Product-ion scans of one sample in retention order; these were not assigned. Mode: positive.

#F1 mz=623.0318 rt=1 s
333.9475,103
393.9700,128
413.9757,120
455.9861,198
475.9893,199
477.9920,233
540.0055,822
541.0082,188
558.0186,352
623.0322,1000

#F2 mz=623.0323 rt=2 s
393.9666,175
413.9821,189
455.9853,227
475.9933,263
477.9867,360
540.0077,894
540.0764,181
541.0070,220
558.0111,337
623.0305,1000

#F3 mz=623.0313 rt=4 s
162.1120,155
289.9414,152
333.9497,183
393.9664,190
415.9680,261
477.9890,159
540.0057,1000
541.0127,271
558.0210,672
623.0323,879

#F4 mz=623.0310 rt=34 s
329.9573,128
391.9756,148
393.9710,287
415.9716,191
475.9981,213
477.9902,205
540.0058,1000
541.0026,216
558.0166,488
623.0338,806

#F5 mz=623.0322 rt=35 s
331.9561,159
393.9733,153
415.9730,197
455.9872,266
457.9901,163
475.9881,166
477.9878,270
540.0067,745
558.0134,328
623.0339,1000

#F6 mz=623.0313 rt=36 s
290.9294,191
331.9530,276
351.9575,236
393.9714,280
415.9708,264
475.9978,346
477.9892,412
540.0077,1000
558.0163,256
623.0323,740

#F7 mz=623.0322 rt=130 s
331.9514,134
351.0074,109
413.9806,128
415.9731,242
455.9925,116
475.9947,99
477.9864,259
540.0041,1000
558.0158,255
623.0299,635

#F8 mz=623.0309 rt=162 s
373.9640,163
393.9726,155
415.9691,308
455.9795,407
475.9875,269
477.9853,471
523.5677,145
540.0050,847
558.0122,380
623.0322,1000

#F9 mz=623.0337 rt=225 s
269.9405,171
331.9567,210
413.9721,171
455.9869,188
475.9923,179
477.9874,408
519.9949,119
540.0090,821
558.0217,222
623.0372,1000

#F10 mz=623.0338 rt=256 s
393.9724,295
415.9761,228
455.9839,410
475.9976,368
477.9900,501
540.0034,984
540.0745,204
541.0048,196
558.0184,287
623.0323,1000

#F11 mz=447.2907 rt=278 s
147.0070,168
191.0297,123
194.8927,134
218.9505,130
221.1917,119
224.9414,119
252.7918,121
281.0262,170
369.2671,150
447.2906,1000

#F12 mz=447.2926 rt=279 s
150.0109,132
153.0722,139
164.9388,143
184.1664,136
280.9865,132
299.0068,302
351.8640,148
402.7854,150
441.4852,141
447.2896,1000

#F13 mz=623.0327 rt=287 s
269.9377,191
331.9548,177
333.9494,171
393.9692,664
475.9927,213
477.9947,354
540.0048,1000
541.0093,254
558.0131,445
623.0289,919

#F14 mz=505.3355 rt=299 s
80.9465,106
114.0583,115
179.1246,89
190.9532,89
250.9593,89
267.0620,97
281.9038,97
323.8707,102
339.2274,102
505.3362,1000

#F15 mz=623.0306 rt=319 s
247.9294,117
318.3385,103
329.9527,150
393.9741,124
413.9726,162
455.9845,164
477.9895,263
540.0101,398
541.9986,120
623.0290,1000

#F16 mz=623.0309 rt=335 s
393.9698,168
396.9537,101
455.9889,188
475.9870,173
477.9855,224
540.0093,476
541.0098,147
558.0182,236
621.4152,1000
623.0312,796

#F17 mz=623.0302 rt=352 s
245.9391,307
289.9369,190
393.9736,179
415.9808,339
455.9870,259
477.9834,261
540.0038,816
541.0122,296
558.0174,281
623.0298,1000

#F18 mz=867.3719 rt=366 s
151.0035,44
290.8074,42
413.8555,46
437.1951,103
438.2033,79
453.1670,1000
454.1683,204
455.1693,159
719.0574,44
847.0685,43

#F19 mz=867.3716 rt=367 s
225.0998,40
273.0070,45
388.9787,41
437.1969,71
438.1937,43
453.0133,45
453.1677,1000
454.1709,392
455.1696,144
523.0226,45

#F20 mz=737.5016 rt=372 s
291.2177,115
298.8762,113
344.1361,133
352.7931,115
357.1488,104
401.2071,137
437.1938,687
438.1977,307
718.0129,109
737.5069,1000

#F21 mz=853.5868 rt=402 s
117.0934,177
184.0748,134
233.1791,125
237.9964,125
241.0359,139
465.1722,125
551.1262,150
592.5465,134
732.9890,134
853.5863,1000

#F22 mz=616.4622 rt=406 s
184.0694,688
307.2158,750
314.1497,712
409.2865,712
461.1166,688
465.1678,763
472.1608,1000
552.9663,675
557.0265,725
576.9865,725

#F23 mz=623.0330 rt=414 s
246.9228,305
331.9529,320
373.9582,334
393.9743,331
457.9815,311
475.9963,233
477.9887,288
540.0062,1000
558.0143,488
623.0321,855

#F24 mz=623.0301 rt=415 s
287.9396,135
351.9645,118
393.9651,120
413.9793,148
438.0001,123
475.9883,142
477.9904,263
540.0024,638
558.0151,302
623.0330,1000

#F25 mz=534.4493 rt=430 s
173.0187,104
239.1234,116
242.2857,1000
305.1535,149
362.1559,108
414.2767,163
465.0097,106
474.3582,155
479.2500,112
531.3801,183

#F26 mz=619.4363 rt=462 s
242.2781,163
327.0479,154
331.9574,246
353.9517,261
373.9657,187
475.9880,239
477.9918,325
540.0059,616
558.0154,272
619.4335,1000

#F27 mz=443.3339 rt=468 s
153.1014,116
227.1438,103
241.0291,102
252.0115,123
283.2662,174
309.1798,100
340.3272,154
341.3207,174
365.2516,103
443.3331,1000

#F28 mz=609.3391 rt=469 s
101.0975,93
133.0872,76
164.0767,109
164.9334,104
219.1710,86
386.7110,93
425.3985,82
427.2085,95
607.2728,95
609.3394,1000

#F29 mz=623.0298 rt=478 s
290.9338,238
295.0431,204
331.9660,235
393.9662,606
415.9716,229
477.9952,666
540.0060,835
558.0134,246
620.4376,210
623.0339,1000

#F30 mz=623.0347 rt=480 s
140.0419,244
173.0263,251
413.9727,272
475.9883,571
477.9881,389
478.9839,337
540.0049,1000
558.0270,347
621.4053,251
623.0344,791

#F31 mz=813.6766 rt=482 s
61.0009,97
184.0738,1000
185.0768,217
263.1425,95
276.1494,102
297.0681,83
300.1562,97
376.8506,79
421.2974,82
487.1191,86

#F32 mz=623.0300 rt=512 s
119.9427,374
195.0984,428
285.9532,404
415.9723,410
416.9708,470
435.9809,374
455.9886,518
476.0038,470
540.0115,1000
623.0323,910

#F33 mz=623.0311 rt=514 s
107.0511,391
141.0648,396
353.8321,386
393.9699,625
414.0418,411
415.9691,453
477.9861,563
540.0090,854
558.0145,1000
623.0365,938

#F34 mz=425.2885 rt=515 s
109.1021,42
125.0001,51
173.1364,36
225.9180,36
232.1057,38
253.1276,35
281.1803,38
292.2979,38
311.3028,36
425.2880,1000

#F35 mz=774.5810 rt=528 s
135.9811,224
184.0739,1000
185.0730,224
282.2743,151
349.2515,151
513.3256,151
574.5755,172
634.4706,179
661.6181,158
774.5729,175

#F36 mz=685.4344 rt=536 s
182.8199,88
184.0737,108
247.2349,108
301.7628,86
372.2451,95
381.2039,94
495.2688,83
580.3428,97
679.7482,81
685.4329,1000

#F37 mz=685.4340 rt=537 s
184.0740,107
251.9705,66
293.1798,70
294.1281,88
297.2764,81
435.2706,71
452.2712,68
568.1382,66
592.7774,67
685.4346,1000

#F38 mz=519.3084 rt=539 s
97.0713,125
116.0325,127
152.1537,139
162.9028,123
243.1400,183
253.1461,112
353.8842,116
479.2711,110
517.2933,202
519.3091,1000

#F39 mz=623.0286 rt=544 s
329.9622,379
331.9530,433
351.9532,379
477.9872,384
540.0061,1000
558.0108,585
619.3676,540
619.4482,344
621.3943,375
623.0325,960

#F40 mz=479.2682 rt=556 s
184.0720,105
207.1572,152
223.1593,107
242.8538,129
245.9864,135
313.2025,103
432.1458,131
440.2247,107
461.4238,107
479.2675,1000

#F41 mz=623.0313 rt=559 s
264.2662,360
306.2968,322
352.9465,335
393.9690,339
395.9702,487
477.9898,385
478.9887,377
540.0073,843
558.0167,394
623.0300,1000

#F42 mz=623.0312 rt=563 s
269.9350,277
342.7809,165
393.9718,289
415.9669,231
475.9910,249
477.9901,403
540.0058,1000
541.0101,219
558.0130,273
623.0345,543

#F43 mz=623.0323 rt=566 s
87.0485,429
372.9552,407
393.9669,441
455.9887,476
475.9923,359
477.9954,433
480.0242,320
540.0054,684
620.3666,325
623.0282,1000

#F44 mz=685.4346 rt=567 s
139.0791,103
162.9129,92
184.0747,151
242.1449,105
255.1648,94
344.8481,92
496.2605,152
547.4592,103
553.3353,141
685.4354,1000

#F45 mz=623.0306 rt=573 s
264.2680,230
287.9395,130
331.9441,116
394.9767,131
415.9700,253
475.9881,143
477.9866,164
540.0079,513
558.0158,177
623.0318,1000

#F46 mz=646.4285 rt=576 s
87.0510,117
207.1315,129
223.0990,147
264.2664,379
282.2775,115
474.3112,134
533.3199,127
534.3044,163
601.2686,114
646.4267,1000

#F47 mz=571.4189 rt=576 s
87.0485,85
121.1059,100
256.2647,85
382.2411,88
396.2692,89
403.2038,161
513.3658,96
569.3109,181
569.5647,88
571.4191,1000

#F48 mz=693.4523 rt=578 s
184.0640,112
284.8115,109
331.0721,119
333.2495,129
505.3510,147
535.3645,112
551.4902,106
579.2808,107
691.4466,119
693.4548,1000

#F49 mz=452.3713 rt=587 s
136.1116,122
164.1110,125
182.1144,110
189.0149,197
190.0912,78
209.1013,74
301.1425,365
413.2659,1000
414.2638,221
414.3282,73

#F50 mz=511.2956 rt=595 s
85.1030,99
124.0959,121
149.0218,103
184.8922,103
186.7899,115
204.1643,106
225.0820,106
256.2593,266
282.2750,135
511.2895,1000

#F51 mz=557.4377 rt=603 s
90.9735,87
133.0878,81
266.2697,80
331.1478,94
419.2268,77
443.2847,77
456.9893,80
487.3995,94
554.2568,87
557.4371,1000

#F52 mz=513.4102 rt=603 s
142.1339,126
207.1171,100
299.1924,107
363.8062,108
385.2862,125
402.2245,149
408.7797,128
457.2877,131
511.2106,107
513.4121,1000

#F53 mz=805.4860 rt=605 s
117.0920,198
184.0734,158
415.1749,705
416.1813,255
471.2360,528
472.2427,200
527.2994,1000
528.3011,223
563.2327,148
581.2363,137

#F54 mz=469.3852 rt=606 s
81.0698,28
121.0686,33
179.1057,37
223.1354,29
270.1664,33
408.4258,31
419.3527,27
438.3411,27
467.3602,34
469.3853,1000

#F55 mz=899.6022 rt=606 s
171.0864,158
174.1051,211
219.1745,165
219.2165,155
220.1257,175
259.1716,155
262.1692,158
816.0629,175
897.5856,184
899.6015,1000

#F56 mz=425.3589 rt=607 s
46.9729,75
147.0865,56
175.1427,63
179.1722,71
227.2429,75
232.9963,57
242.2901,54
311.3159,67
385.2742,63
425.3589,1000

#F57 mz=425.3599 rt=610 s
124.1192,50
178.0885,43
203.1571,59
262.1020,44
355.1758,45
368.3516,52
382.8634,52
407.2968,126
423.3255,1000
425.3587,271

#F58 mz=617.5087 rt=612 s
159.0067,655
203.1276,582
304.1909,582
337.2386,618
401.1039,618
415.9816,791
477.9943,682
540.0038,1000
615.4651,600
615.5820,900

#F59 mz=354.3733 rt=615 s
88.0835,138
102.0896,145
119.0931,143
129.1115,165
130.1231,154
166.1564,141
196.9243,158
285.2816,174
291.0687,145
354.3692,1000

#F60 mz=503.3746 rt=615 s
87.0486,149
105.0000,1000
113.1409,127
169.0490,133
177.0396,141
179.0209,129
390.2305,125
457.2766,429
458.2869,247
501.3389,164

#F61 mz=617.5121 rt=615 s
115.0775,524
116.0712,395
123.0387,469
163.1466,476
252.2806,449
304.1923,558
347.1781,823
540.0059,571
614.3443,435
617.5050,1000

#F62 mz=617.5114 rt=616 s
97.1007,518
153.1313,525
206.9658,511
264.2672,560
373.2206,596
393.9774,596
477.9937,873
558.0160,638
565.4517,482
617.5134,1000

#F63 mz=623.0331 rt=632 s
264.2687,875
265.2703,236
399.1509,236
477.9886,299
540.0058,1000
558.0154,371
619.3593,338
619.4097,265
620.4157,376
623.0327,605

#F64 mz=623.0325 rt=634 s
264.2646,1000
282.2793,234
415.9711,268
511.2530,229
540.0082,515
558.0092,339
619.3668,288
620.3621,229
621.4315,220
623.0289,629

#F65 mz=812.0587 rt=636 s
87.0458,672
200.1222,1000
203.1269,773
229.1405,325
258.1647,624
287.1942,653
319.2046,380
643.5274,334
797.6757,416
809.6505,393

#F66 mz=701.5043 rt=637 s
80.9483,147
87.0460,175
156.8858,143
177.1138,166
184.0736,1000
203.1374,161
233.1766,159
419.1869,138
698.9499,243
701.5075,170

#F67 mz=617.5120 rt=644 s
177.0900,520
250.2578,500
282.2859,586
283.2841,467
284.8185,453
365.0212,440
540.0083,507
560.5300,626
615.5150,440
617.5125,1000

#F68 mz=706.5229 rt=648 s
87.0503,310
184.0741,1000
206.9169,140
245.1359,154
356.2176,186
454.3669,165
483.2889,145
594.4028,172
649.4029,145
706.5201,564

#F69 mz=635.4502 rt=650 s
215.1732,151
264.2675,240
282.2760,217
367.1462,145
505.2811,153
521.3024,326
522.3081,286
632.4036,296
633.4373,354
635.4451,1000

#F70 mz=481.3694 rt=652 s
88.0791,89
256.2625,99
263.1985,505
264.2002,140
313.1833,157
314.1887,159
387.1736,88
461.4756,96
479.3824,89
481.3697,1000

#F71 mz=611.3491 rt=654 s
87.0489,111
111.1224,107
123.0211,105
178.1072,132
312.3172,105
313.1799,1000
314.1867,199
553.3868,493
554.3969,221
555.3984,93

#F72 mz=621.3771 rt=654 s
264.2678,168
313.1825,1000
314.1824,186
456.0558,123
477.9963,140
540.0069,304
553.3879,544
554.3904,234
558.0173,150
619.3657,480

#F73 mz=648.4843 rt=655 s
105.0011,257
190.1206,223
264.2683,1000
273.1975,257
282.2759,266
286.1572,283
345.1969,254
387.1733,233
531.4005,285
646.6277,249

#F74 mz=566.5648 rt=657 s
252.2710,142
264.2687,944
265.2719,304
281.2953,285
282.2802,1000
283.2862,216
299.3069,213
310.3106,795
311.3160,164
328.3428,196

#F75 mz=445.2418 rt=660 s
105.0714,109
141.1237,109
203.0776,122
219.0508,133
281.1198,124
399.2349,387
400.2433,133
401.2373,111
443.3280,140
445.2388,1000

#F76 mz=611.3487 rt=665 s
139.1143,115
263.1982,108
310.3054,102
313.1798,1000
314.1814,248
315.1735,119
553.3894,494
554.3908,123
555.3956,125
609.3366,242

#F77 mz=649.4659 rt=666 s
196.0714,104
211.0608,101
264.2691,1000
265.2715,131
282.2771,262
283.2876,111
365.1890,135
628.5878,85
647.4436,449
649.4608,638

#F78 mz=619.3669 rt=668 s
123.0542,424
264.2676,766
282.2785,440
540.0127,755
553.3762,1000
554.3868,473
557.9981,500
616.5815,527
617.3477,473
619.3627,924

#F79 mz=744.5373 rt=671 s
179.1804,153
205.0883,244
251.0868,232
308.1451,318
617.5091,190
632.3974,167
684.5098,271
685.5234,181
742.5580,174
744.5423,1000

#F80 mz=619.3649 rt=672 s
183.9645,321
262.2568,451
311.9415,298
331.9545,340
475.9862,470
540.0107,307
558.0129,330
616.6133,465
617.5094,367
619.3647,1000

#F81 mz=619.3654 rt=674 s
262.2515,794
264.2662,685
357.3666,466
459.1761,418
516.9209,418
551.7278,431
559.5137,445
573.3643,712
617.5652,548
619.3694,1000

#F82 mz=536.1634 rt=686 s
149.0439,265
264.2681,1000
281.0540,277
281.2986,207
282.2770,995
299.0616,653
299.3020,227
300.0648,221
344.9752,341
359.0264,195

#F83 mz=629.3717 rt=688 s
226.9462,132
233.1782,124
299.0578,119
329.3772,117
472.9030,146
483.3741,146
496.2686,201
497.2705,139
580.3006,124
629.3713,1000

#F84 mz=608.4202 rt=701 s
88.0511,107
134.0871,112
157.1248,119
173.1520,93
268.2524,93
436.4879,86
605.4343,209
605.4832,95
605.5909,102
608.4229,1000

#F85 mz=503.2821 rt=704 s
96.9226,137
97.1066,176
175.0378,153
184.8930,139
203.1798,135
359.0374,132
438.1921,160
457.2811,265
501.3497,139
503.2796,1000

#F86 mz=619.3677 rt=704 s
97.1046,248
159.0794,191
248.9825,201
289.9404,182
474.3189,280
477.9799,188
558.0076,210
563.0387,188
573.3488,204
619.3675,1000

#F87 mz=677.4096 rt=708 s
215.0594,150
254.9747,150
310.3073,171
321.2076,187
357.1455,178
367.1700,196
482.3010,181
592.6582,171
675.5801,150
677.4098,1000

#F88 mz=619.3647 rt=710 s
80.9499,248
166.1306,211
179.1217,272
208.8889,218
264.2697,326
282.2802,279
312.3481,211
540.0051,248
586.4358,231
619.3636,1000

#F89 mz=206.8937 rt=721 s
63.9101,154
96.0692,130
107.0676,216
123.0817,132
124.0892,251
125.0837,132
148.0899,149
150.0687,1000
166.0964,184
176.1045,132

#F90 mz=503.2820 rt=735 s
205.0824,124
299.1580,117
369.1643,131
398.0717,115
444.3425,117
457.0319,113
457.2747,334
458.2725,117
501.3371,122
503.2833,1000

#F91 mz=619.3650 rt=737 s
150.9988,337
264.2677,434
271.0663,366
300.8318,320
302.1054,366
419.4229,383
477.9946,320
540.0032,366
573.3531,332
619.3680,1000

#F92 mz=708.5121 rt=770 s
439.2005,109
495.2684,634
496.2732,149
551.3300,591
552.3303,243
607.3927,1000
608.3942,288
609.3922,169
663.4545,528
664.4562,454

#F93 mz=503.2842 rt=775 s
109.1054,121
154.0555,106
357.2061,119
377.0714,115
399.2317,104
401.3356,143
457.2805,396
458.2810,176
501.3453,170
503.2862,1000

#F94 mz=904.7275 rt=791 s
216.9352,68
240.2311,97
242.2847,1000
243.2882,157
424.9242,72
430.9025,83
495.2739,72
552.3268,78
607.3845,123
663.4587,99

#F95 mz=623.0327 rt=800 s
82.9456,427
122.9328,355
371.8045,355
393.9699,489
476.0015,405
477.9870,822
540.0013,1000
541.0024,661
558.0153,772
623.0300,933

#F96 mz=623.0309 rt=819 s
331.9570,199
415.9730,636
455.9883,617
457.9847,340
476.0022,481
477.9901,535
540.0013,1000
541.0101,231
558.0172,319
623.0299,1000

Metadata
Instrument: maXis
Sample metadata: run type: blank
Project: CF Strains ASM Media
